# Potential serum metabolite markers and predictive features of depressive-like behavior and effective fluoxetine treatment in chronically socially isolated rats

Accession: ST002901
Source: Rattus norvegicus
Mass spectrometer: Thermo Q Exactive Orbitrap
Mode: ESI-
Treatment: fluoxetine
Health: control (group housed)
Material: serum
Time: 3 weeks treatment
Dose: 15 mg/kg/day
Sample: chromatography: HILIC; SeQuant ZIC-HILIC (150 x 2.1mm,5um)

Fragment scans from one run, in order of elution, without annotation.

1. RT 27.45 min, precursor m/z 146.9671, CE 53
61.9883 100
64.8891 5
65.9528 5
117.1519 4

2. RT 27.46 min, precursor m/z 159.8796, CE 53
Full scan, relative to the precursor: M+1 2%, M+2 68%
79.9469 21
141.8692 100
143.1862 25
159.8800 72

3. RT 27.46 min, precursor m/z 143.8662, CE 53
61.2679 69
65.6645 73
71.7875 78
83.5325 84
85.9850 95
94.5084 77
115.2861 93
119.7316 100
130.7749 82
136.0934 80

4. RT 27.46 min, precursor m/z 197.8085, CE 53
53.1508 20
67.8270 18
78.3285 17
80.1637 18
106.3435 20
130.6764 24
137.7757 21
146.8183 24
162.8402 100
197.8083 53

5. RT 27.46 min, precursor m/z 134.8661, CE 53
52.1879 22
63.0560 22
67.3931 24
91.9718 24
92.3111 26
94.6350 24
131.3355 25
134.8662 100

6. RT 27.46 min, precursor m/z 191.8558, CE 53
61.9882 85
91.9743 40
145.8637 100
163.8739 43
178.2182 39

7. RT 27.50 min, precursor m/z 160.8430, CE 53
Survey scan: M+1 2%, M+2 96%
58.3171 4
63.2827 3
63.3486 4
78.7351 5
79.1886 4
83.3767 4
117.3361 5
143.7826 4
153.8679 4
160.8432 100

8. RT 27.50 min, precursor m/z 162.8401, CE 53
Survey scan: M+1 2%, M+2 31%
56.0611 4
58.7433 3
60.6575 4
136.5418 5
151.2359 5
156.4802 5
162.8403 100

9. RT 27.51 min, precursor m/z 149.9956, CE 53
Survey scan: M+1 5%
52.4010 48
53.7721 39
106.0059 65
138.5043 43
149.9954 100

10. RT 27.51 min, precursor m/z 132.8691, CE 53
50.7609 24
63.2758 24
69.0365 22
75.1255 20
106.0302 22
108.2120 23
120.7355 24
132.8693 100

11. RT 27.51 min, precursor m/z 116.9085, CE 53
58.4973 15
59.7771 15
65.6357 19
69.7715 14
71.0507 19
84.5150 16
87.4468 16
99.7805 19
99.9269 100
109.7551 15

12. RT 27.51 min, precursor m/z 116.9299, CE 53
54.1408 74
58.8528 81
85.0515 100

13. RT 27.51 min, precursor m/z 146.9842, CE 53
61.9883 100
71.5898 3
89.0252 8
90.6353 3
91.1449 3
98.5267 3
111.3838 3

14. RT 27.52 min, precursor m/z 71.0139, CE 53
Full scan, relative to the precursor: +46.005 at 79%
62.3389 65
71.0139 100

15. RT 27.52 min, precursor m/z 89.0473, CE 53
71.0139 100
87.0092 67

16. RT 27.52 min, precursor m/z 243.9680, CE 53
53.0412 39
59.8023 41
96.2140 46
99.9268 100
107.3300 38
114.3841 38
115.7811 38
189.7120 41

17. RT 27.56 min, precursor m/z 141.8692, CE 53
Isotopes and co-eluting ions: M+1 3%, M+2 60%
58.3040 74
60.0609 100
62.7914 72
89.6580 78
97.0235 89
103.5001 73
115.7831 85
125.5926 82
129.2133 85

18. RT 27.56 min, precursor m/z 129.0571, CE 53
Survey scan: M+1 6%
50.4106 68
57.3193 63
84.9433 98
126.2464 75
129.0569 100

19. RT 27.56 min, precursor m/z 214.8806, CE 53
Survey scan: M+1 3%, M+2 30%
61.9883 68
66.0513 17
103.0915 21
122.8958 100
186.8987 24

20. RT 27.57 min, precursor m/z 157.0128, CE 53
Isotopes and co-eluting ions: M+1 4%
56.3265 34
59.7985 32
61.2888 32
62.4128 41
65.3192 34
76.0071 35
76.5366 33
82.0049 35
83.2241 38
89.0251 100
142.2178 40
145.6363 39

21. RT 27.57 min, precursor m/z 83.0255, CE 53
83.0256 100

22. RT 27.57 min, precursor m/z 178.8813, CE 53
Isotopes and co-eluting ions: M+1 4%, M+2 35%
54.7986 84
57.2567 80
57.9755 99
58.4279 80
65.1044 73
68.1664 97
68.2106 81
71.0492 88
73.3168 100
114.4293 91
147.3882 100

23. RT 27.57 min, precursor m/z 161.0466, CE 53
67.7716 82
78.1611 88
91.9759 88
139.3747 100

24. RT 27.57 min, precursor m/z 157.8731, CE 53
57.9755 100
69.4399 41
112.1920 40
136.0152 41

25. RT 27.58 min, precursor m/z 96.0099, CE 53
50.9501 48
58.7238 49
63.1529 51
63.7213 51
68.0143 100
68.7341 52

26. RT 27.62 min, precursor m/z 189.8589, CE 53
52.9894 5
57.9070 5
61.9882 87
143.8662 100
161.8767 58
189.8595 11

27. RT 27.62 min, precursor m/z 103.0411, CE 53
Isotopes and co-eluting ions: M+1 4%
57.0342 66
73.0301 56
97.5892 63
98.1860 54
103.0414 100

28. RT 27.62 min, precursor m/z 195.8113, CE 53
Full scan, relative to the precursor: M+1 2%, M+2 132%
64.8382 15
85.6591 18
160.8432 100
195.8115 31

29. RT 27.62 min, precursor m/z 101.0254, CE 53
50.9734 84
51.6200 83
54.8482 75
64.4584 92
64.5858 84
65.3289 92
66.2631 76
90.4328 96
96.9096 100

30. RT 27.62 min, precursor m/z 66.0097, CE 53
50.8317 4
56.3194 5
58.8571 5
66.0097 100

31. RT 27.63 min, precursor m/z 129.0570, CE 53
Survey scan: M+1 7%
57.2226 77
76.4601 100
87.0457 86
97.5807 85
106.4133 96

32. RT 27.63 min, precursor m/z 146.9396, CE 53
61.9882 100
87.9258 4
89.0250 9
93.0798 4

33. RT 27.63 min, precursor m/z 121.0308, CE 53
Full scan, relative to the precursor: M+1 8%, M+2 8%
53.7725 29
58.0229 31
59.6641 30
64.5200 34
71.6354 34
100.2954 35
100.4447 47
105.1144 32
121.0307 100

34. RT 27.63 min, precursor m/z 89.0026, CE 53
71.0140 100
87.0092 82

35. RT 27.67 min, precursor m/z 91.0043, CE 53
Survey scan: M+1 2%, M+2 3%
66.0059 93
66.0569 100
74.0725 100

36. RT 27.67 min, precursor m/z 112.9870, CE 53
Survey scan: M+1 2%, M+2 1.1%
54.9643 17
56.8139 14
68.9957 100
74.6027 16

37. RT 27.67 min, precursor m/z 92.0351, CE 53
91.7302 22
92.0353 100

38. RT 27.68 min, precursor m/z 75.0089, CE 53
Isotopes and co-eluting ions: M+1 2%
56.7028 15
56.7724 16
57.4615 15
57.6645 18
75.0089 100

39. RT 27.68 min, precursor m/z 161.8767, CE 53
51.4348 39
53.0891 41
63.7263 49
65.3781 38
74.9774 49
82.2496 46
83.2370 42
105.3401 47
111.7167 49
143.8668 100

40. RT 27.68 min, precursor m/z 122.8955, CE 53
50.5395 76
55.8286 75
56.8018 83
58.0581 96
60.5838 80
64.9193 96
82.7814 91
83.4298 88
83.7065 85
85.3876 100
